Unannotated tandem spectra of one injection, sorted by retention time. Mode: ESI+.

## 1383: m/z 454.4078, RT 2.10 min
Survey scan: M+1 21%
MZ | Intensity
--- | ---
85.0291 | 0.42
128.0513 | 0.14
165.1373 | 0.14
175.0875 | 0.14
212.1738 | 0.14
255.1648 | 0.14
260.1888 | 0.12
263.1509 | 0.12
263.2672 | 0.12
264.0180 | 0.12
265.9190 | 0.12
266.9857 | 0.12
267.0868 | 0.12
271.2694 | 0.12
273.1498 | 0.12
275.2932 | 0.12
279.1682 | 0.12
282.2079 | 0.12
283.8559 | 0.12
297.1903 | 0.14
297.9904 | 0.12
302.1020 | 0.12
303.7457 | 0.14
303.9980 | 0.12
304.7827 | 0.12
307.6674 | 0.12
308.8814 | 0.12
309.2743 | 0.14
310.8779 | 0.12
311.2447 | 0.12
312.9753 | 0.12
313.2886 | 0.14
324.0205 | 0.12
325.2436 | 0.14
395.3448 | 0.14
454.4104 | 1.00

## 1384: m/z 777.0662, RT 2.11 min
MZ | Intensity
--- | ---
86.0977 | 0.07
151.9047 | 0.03
153.9259 | 0.03
171.0828 | 0.03
172.1303 | 0.03
176.0801 | 0.03
180.8732 | 0.03
184.0797 | 1.00
185.0821 | 0.21
186.0872 | 0.13
228.0890 | 0.03
230.8801 | 0.03
255.2546 | 0.03
257.2997 | 0.03
268.8605 | 0.03
276.2478 | 0.03
283.2240 | 0.03
457.7569 | 0.03
465.0684 | 0.03
465.9872 | 0.07
476.3069 | 0.03
477.3257 | 0.03
481.3718 | 0.03
485.8687 | 0.03
509.1229 | 0.03
528.3528 | 0.07
594.4866 | 0.07
623.5272 | 0.07
635.5443 | 0.17
636.5296 | 0.38
650.4580 | 0.07
717.4780 | 0.07
718.4835 | 0.19
729.5329 | 0.07
745.5897 | 0.07
777.0635 | 0.28

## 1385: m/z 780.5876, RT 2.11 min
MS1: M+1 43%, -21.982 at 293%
MZ | Intensity
--- | ---
86.0977 | 0.01
184.0797 | 0.55
721.5002 | 0.01
780.5855 | 1.00

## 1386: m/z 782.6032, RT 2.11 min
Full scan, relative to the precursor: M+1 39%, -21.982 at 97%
MZ | Intensity
--- | ---
86.0990 | 0.01
184.0797 | 0.61
185.0821 | 0.01
780.5894 | 0.04
782.6050 | 1.00

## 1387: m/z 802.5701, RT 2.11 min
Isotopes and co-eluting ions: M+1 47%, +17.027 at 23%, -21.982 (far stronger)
MZ | Intensity
--- | ---
184.0797 | 0.33
743.4882 | 0.02
782.6011 | 1.00

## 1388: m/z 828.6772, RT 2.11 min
MZ | Intensity
--- | ---
59.8902 | 0.16
86.0977 | 0.33
184.0778 | 0.65
219.1389 | 0.08
220.8023 | 0.08
242.1485 | 0.08
253.3072 | 0.08
281.2903 | 0.08
296.1494 | 0.08
313.2737 | 0.08
323.0625 | 0.08
330.7539 | 0.08
341.1786 | 0.08
348.9529 | 0.08
351.1353 | 0.08
351.9943 | 0.08
391.4035 | 0.08
393.9322 | 0.08
420.7296 | 0.08
427.1418 | 0.08
429.2182 | 0.08
433.4884 | 0.08
441.1561 | 0.08
450.8911 | 0.08
556.7613 | 0.08
572.4829 | 0.16
594.4044 | 0.08
619.5016 | 0.08
645.5104 | 0.33
687.6493 | 0.16
730.5620 | 0.16
743.4959 | 0.16
769.5015 | 0.71
785.4698 | 0.33
802.5693 | 1.00
810.5599 | 0.16

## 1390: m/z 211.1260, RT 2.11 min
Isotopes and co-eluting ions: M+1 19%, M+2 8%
MZ | Intensity
--- | ---
54.0391 | 0.05
68.0534 | 0.05
79.0674 | 0.05
81.0478 | 1.00
82.0301 | 0.05
99.0574 | 0.11
107.0598 | 0.05
110.0821 | 0.05
111.0278 | 0.05
112.0416 | 0.05
117.0667 | 0.05
122.0763 | 0.39
123.0689 | 0.11
124.0907 | 0.11
127.0498 | 0.05
139.1021 | 0.22
141.0832 | 0.05
141.8554 | 0.05
147.9794 | 0.05
148.1163 | 0.05
148.9007 | 0.05
149.0876 | 0.05
149.9589 | 0.05
150.0622 | 0.05
151.0658 | 0.05
152.0364 | 0.05
153.1005 | 0.05
161.9186 | 0.05
164.8827 | 0.05
165.1210 | 0.11
167.0553 | 0.05
169.0831 | 0.11
169.9541 | 0.05
170.0769 | 0.05
193.1095 | 0.05
194.0813 | 0.05

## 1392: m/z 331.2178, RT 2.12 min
MZ | Intensity
--- | ---
41.9195 | 0.14
57.0682 | 0.14
67.0542 | 0.28
69.0704 | 0.14
72.0833 | 0.14
85.0991 | 0.14
86.0142 | 0.14
87.0287 | 0.14
88.0226 | 0.14
93.0718 | 0.14
97.0134 | 0.70
98.9889 | 0.42
107.1077 | 0.14
109.1067 | 0.42
113.0434 | 0.28
116.0486 | 0.28
121.1031 | 0.28
137.0444 | 0.14
151.0606 | 0.28
157.0786 | 0.14
163.1548 | 0.28
173.1367 | 0.14
175.1451 | 0.14
191.1401 | 0.14
207.0869 | 0.14
208.1804 | 0.14
210.1947 | 0.82
212.2393 | 0.28
220.2138 | 0.14
227.1476 | 0.14
230.2591 | 0.28
251.1622 | 0.56
268.1789 | 1.00
285.2047 | 0.28
286.1881 | 0.56
331.2193 | 0.28

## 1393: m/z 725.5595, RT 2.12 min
MZ | Intensity
--- | ---
98.9819 | 0.67
168.1160 | 0.33
186.0834 | 0.33
210.2131 | 0.33
220.0761 | 0.33
241.1675 | 0.33
268.1789 | 0.33
274.2170 | 0.33
286.1929 | 0.33
291.9874 | 0.33
296.7883 | 0.33
343.9123 | 0.33
361.3019 | 0.33
362.2803 | 0.67
364.2705 | 0.67
365.2770 | 0.33
415.0986 | 0.33
436.0290 | 0.33
462.2571 | 0.33
478.3456 | 0.33
493.8282 | 0.29
495.1689 | 0.33
497.5893 | 0.29
498.3137 | 0.29
498.5930 | 0.29
498.9005 | 0.29
499.5317 | 0.29
505.5017 | 0.29
512.2925 | 0.29
563.9237 | 0.33
580.5748 | 0.33
584.5197 | 1.00
590.3443 | 0.33
679.8110 | 0.33
693.9545 | 0.33
721.0284 | 0.33

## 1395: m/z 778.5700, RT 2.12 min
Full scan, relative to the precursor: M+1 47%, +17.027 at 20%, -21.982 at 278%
MZ | Intensity
--- | ---
86.0977 | 0.03
184.0778 | 0.77
629.5814 | 0.01
637.5476 | 0.08
719.4934 | 0.02
770.5934 | 0.10
778.5686 | 1.00

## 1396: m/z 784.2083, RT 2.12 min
MZ | Intensity
--- | ---
184.0797 | 1.00
778.5725 | 0.02

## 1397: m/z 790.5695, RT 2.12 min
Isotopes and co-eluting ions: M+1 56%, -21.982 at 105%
MZ | Intensity
--- | ---
184.0797 | 0.20
185.0840 | 0.01
649.5479 | 1.00
784.6114 | 0.65
790.5629 | 0.07

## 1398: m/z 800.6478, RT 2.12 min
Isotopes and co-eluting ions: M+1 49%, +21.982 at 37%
MZ | Intensity
--- | ---
184.0797 | 0.53
185.0878 | 0.02
480.3302 | 0.02
649.5515 | 1.00
741.5046 | 0.01
789.6346 | 0.01
790.5709 | 0.11
800.6515 | 0.62

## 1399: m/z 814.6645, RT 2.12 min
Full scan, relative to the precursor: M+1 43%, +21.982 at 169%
MZ | Intensity
--- | ---
86.0977 | 0.01
184.0797 | 0.73
185.0763 | 0.02
266.1391 | 0.01
550.4159 | 0.01
673.5595 | 0.02
741.4931 | 0.01
755.5231 | 0.01
771.5300 | 0.01
780.5855 | 0.01
796.5727 | 0.01
800.6475 | 0.19
814.6582 | 1.00

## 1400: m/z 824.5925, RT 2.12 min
MZ | Intensity
--- | ---
86.0977 | 0.05
146.1609 | 0.03
162.9610 | 0.05
172.8686 | 0.03
184.0816 | 0.51
185.0821 | 0.05
195.8041 | 0.03
199.8404 | 0.03
241.7375 | 0.03
262.0578 | 0.03
350.2509 | 0.03
464.4503 | 0.03
504.3491 | 0.03
549.5129 | 0.03
550.4060 | 0.03
555.1177 | 0.03
589.9414 | 0.02
591.0547 | 0.02
641.5211 | 0.05
668.0197 | 0.03
673.5377 | 0.05
682.5766 | 0.03
683.6051 | 0.08
719.1052 | 0.03
744.6115 | 0.05
763.1406 | 0.03
765.5068 | 0.29
771.5222 | 0.03
796.5172 | 0.05
801.0850 | 0.03
807.4859 | 0.03
812.1251 | 0.03
814.6662 | 1.00
815.0875 | 0.03
822.0355 | 0.03
824.5961 | 0.82

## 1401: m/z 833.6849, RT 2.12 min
MZ | Intensity
--- | ---
42.0497 | 0.04
98.0640 | 0.04
120.0383 | 0.04
124.9988 | 0.04
126.0774 | 0.04
184.0816 | 1.00
185.0840 | 0.11
206.9130 | 0.04
224.1709 | 0.04
256.9008 | 0.04
262.0100 | 0.04
331.0275 | 0.04
355.0807 | 0.04
358.1779 | 0.04
389.1713 | 0.04
416.6519 | 0.04
447.2964 | 0.04
479.4066 | 0.04
502.5485 | 0.04
529.1931 | 0.04
549.5886 | 0.04
552.3464 | 0.04
552.9543 | 0.04
590.3614 | 0.04
592.0426 | 0.04
601.5664 | 0.04
601.7595 | 0.04
618.8441 | 0.04
679.5801 | 0.04
683.6088 | 0.07
695.8550 | 0.04
730.7063 | 0.04
765.4951 | 0.11
774.5427 | 0.07
790.5037 | 0.07
824.5921 | 0.25

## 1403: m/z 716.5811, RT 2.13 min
MZ | Intensity
--- | ---
69.0716 | 0.01
86.0990 | 0.03
184.0798 | 0.38
237.2292 | 0.01
339.2994 | 0.01
480.3367 | 0.01
575.5271 | 1.00
716.5866 | 0.17

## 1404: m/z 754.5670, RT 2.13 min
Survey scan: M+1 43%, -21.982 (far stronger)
MZ | Intensity
--- | ---
86.0990 | 0.02
184.0779 | 0.60
571.4884 | 0.01
575.5338 | 0.04
613.5384 | 0.02
695.4960 | 0.04
716.5678 | 0.01
754.5698 | 1.00

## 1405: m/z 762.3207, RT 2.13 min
MZ | Intensity
--- | ---
86.0977 | 0.02
125.0036 | 0.01
184.0798 | 1.00
185.0841 | 0.19
186.0835 | 0.07
621.5114 | 0.19
695.4848 | 0.01
754.5659 | 0.20

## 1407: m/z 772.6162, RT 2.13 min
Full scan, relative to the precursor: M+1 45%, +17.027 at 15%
MZ | Intensity
--- | ---
86.0964 | 0.01
184.0798 | 0.72
625.5471 | 0.21
766.5653 | 0.01
772.6200 | 1.00

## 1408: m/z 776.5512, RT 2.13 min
MZ | Intensity
--- | ---
125.0052 | 0.01
184.0798 | 0.40
185.0822 | 0.03
186.0816 | 0.02
635.5270 | 0.04
717.4672 | 0.01
772.6161 | 1.00

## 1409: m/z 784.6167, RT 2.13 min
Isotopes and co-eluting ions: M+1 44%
MZ | Intensity
--- | ---
86.0990 | 0.01
184.0798 | 0.71
784.6198 | 1.00

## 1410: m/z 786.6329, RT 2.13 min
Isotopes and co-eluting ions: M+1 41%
MZ | Intensity
--- | ---
184.0798 | 0.69
784.6198 | 0.07
786.6327 | 1.00

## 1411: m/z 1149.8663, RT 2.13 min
MZ | Intensity
--- | ---
184.0817 | 0.34
786.6406 | 1.00

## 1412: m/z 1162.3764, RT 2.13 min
MZ | Intensity
--- | ---
184.0779 | 0.75
198.0684 | 0.50
263.2332 | 0.50
268.7708 | 0.25
274.8529 | 0.25
292.0789 | 0.25
302.8257 | 0.25
304.7878 | 0.25
317.8750 | 0.25
334.3113 | 0.25
474.7227 | 0.25
501.1856 | 0.25
504.8703 | 0.25
506.1848 | 0.25
509.9068 | 0.25
510.9070 | 0.25
512.7542 | 0.25
512.9897 | 0.25
525.7463 | 0.25
526.7231 | 0.25
530.5716 | 0.25
533.9825 | 0.25
542.2795 | 0.25
545.4915 | 0.25
547.1339 | 0.25
561.8535 | 0.25
758.6249 | 0.75
759.6161 | 0.50
760.6119 | 1.00
777.0640 | 0.50
780.5860 | 0.50
782.5977 | 0.50
830.5923 | 0.50
879.1234 | 0.50
1149.8683 | 0.50
1162.3832 | 1.00

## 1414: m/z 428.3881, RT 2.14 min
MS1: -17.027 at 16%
MZ | Intensity
--- | ---
44.9836 | 0.15
60.0818 | 0.15
85.0343 | 1.00
86.9868 | 0.15
111.1183 | 0.15
201.1041 | 0.15
223.7946 | 0.15
239.9209 | 0.15
267.2891 | 0.15
272.3423 | 0.13
272.7112 | 0.13
275.2211 | 0.13
277.7847 | 0.13
277.9698 | 0.13
279.1238 | 0.13
281.9437 | 0.13
282.2317 | 0.13
283.0327 | 0.13
283.9673 | 0.13
284.1095 | 0.13
288.2247 | 0.13
288.9935 | 0.13
292.8071 | 0.13
300.9381 | 0.13
307.1575 | 0.13
309.2893 | 0.15
311.2152 | 0.13
311.6988 | 0.13
313.2092 | 0.13
314.2049 | 0.13
315.0874 | 0.13
316.2384 | 0.13
319.0186 | 0.13
323.1056 | 0.13
369.3309 | 0.31
405.9811 | 0.15

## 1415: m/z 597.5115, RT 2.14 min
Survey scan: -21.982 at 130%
MZ | Intensity
--- | ---
69.0705 | 0.20
70.0198 | 0.40
81.0757 | 0.40
91.0560 | 0.20
93.0719 | 0.60
95.0879 | 0.40
97.1034 | 0.20
105.0726 | 0.40
107.0860 | 0.20
109.1068 | 0.20
111.1183 | 0.20
117.0729 | 0.40
119.0994 | 0.20
131.0892 | 0.20
137.1054 | 0.20
143.0834 | 0.20
149.1409 | 0.20
153.1319 | 0.40
171.1233 | 0.20
175.1490 | 0.20
183.1124 | 0.20
183.9864 | 0.20
185.1262 | 0.20
186.8588 | 0.20
192.1850 | 0.20
199.1557 | 0.20
203.1901 | 0.40
234.7314 | 0.20
237.2227 | 0.40
239.2683 | 0.20
245.2860 | 0.20
287.2521 | 0.20
311.2598 | 1.00
313.2838 | 0.60
369.3174 | 0.40
428.3832 | 0.40

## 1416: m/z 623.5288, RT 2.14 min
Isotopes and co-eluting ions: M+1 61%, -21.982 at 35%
MZ | Intensity
--- | ---
67.0543 | 0.11
79.0562 | 0.11
81.0719 | 0.07
83.0900 | 0.07
93.0705 | 0.07
95.0879 | 0.11
97.1062 | 0.07
107.0918 | 0.07
109.1082 | 0.07
117.0744 | 0.11
119.0887 | 0.11
123.1205 | 0.07
129.0728 | 0.07
131.0908 | 0.07
133.0985 | 0.04
135.1199 | 0.11
137.1350 | 0.07
143.0901 | 0.07
145.0638 | 0.04
151.1488 | 0.04
157.1016 | 0.04
157.9800 | 0.04
163.1155 | 0.04
169.0979 | 0.04
171.1288 | 0.04
173.1386 | 0.04
184.0798 | 0.07
185.1434 | 0.07
187.1548 | 0.07
201.1699 | 0.11
265.2618 | 0.11
269.2342 | 0.07
311.2623 | 0.11
339.3071 | 0.42
597.5200 | 0.15
623.5312 | 1.00

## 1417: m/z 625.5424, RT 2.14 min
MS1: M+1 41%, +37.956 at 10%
MZ | Intensity
--- | ---
69.0681 | 0.06
79.0562 | 0.06
81.0707 | 0.06
91.0627 | 0.06
95.0879 | 0.09
97.1006 | 0.06
109.1082 | 0.06
121.1109 | 0.03
123.0815 | 0.03
125.1026 | 0.03
131.0940 | 0.03
133.1099 | 0.06
135.1264 | 0.03
137.1433 | 0.03
145.1061 | 0.03
147.1192 | 0.03
149.0997 | 0.03
157.1368 | 0.03
161.1417 | 0.03
163.1585 | 0.03
171.1270 | 0.03
184.0836 | 0.03
187.1548 | 0.06
203.1881 | 0.09
243.2258 | 0.03
245.1650 | 0.03
259.7516 | 0.03
261.7577 | 0.03
265.2596 | 0.09
269.2434 | 0.06
275.1768 | 0.03
339.2994 | 0.44
341.3190 | 0.06
393.3162 | 0.14
623.5312 | 0.14
625.5401 | 1.00

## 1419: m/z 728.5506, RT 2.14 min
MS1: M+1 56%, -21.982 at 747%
MZ | Intensity
--- | ---
86.0990 | 0.02
104.1082 | 0.01
125.0036 | 0.02
146.9879 | 0.03
184.0798 | 1.00
474.3095 | 0.01
545.4751 | 0.02
561.5004 | 0.03
587.5412 | 0.03
669.4593 | 0.04
702.5557 | 0.03
728.5544 | 0.97

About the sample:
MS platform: ABI Sciex 6600 TripleTOF
Preparation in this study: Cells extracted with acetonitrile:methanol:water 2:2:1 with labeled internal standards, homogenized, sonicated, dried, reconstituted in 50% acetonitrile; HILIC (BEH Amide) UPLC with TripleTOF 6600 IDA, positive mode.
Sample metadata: run type: pooled QC; material: Breast cancer cells; sample source: MCF-7 cell; treatment: quality control
Data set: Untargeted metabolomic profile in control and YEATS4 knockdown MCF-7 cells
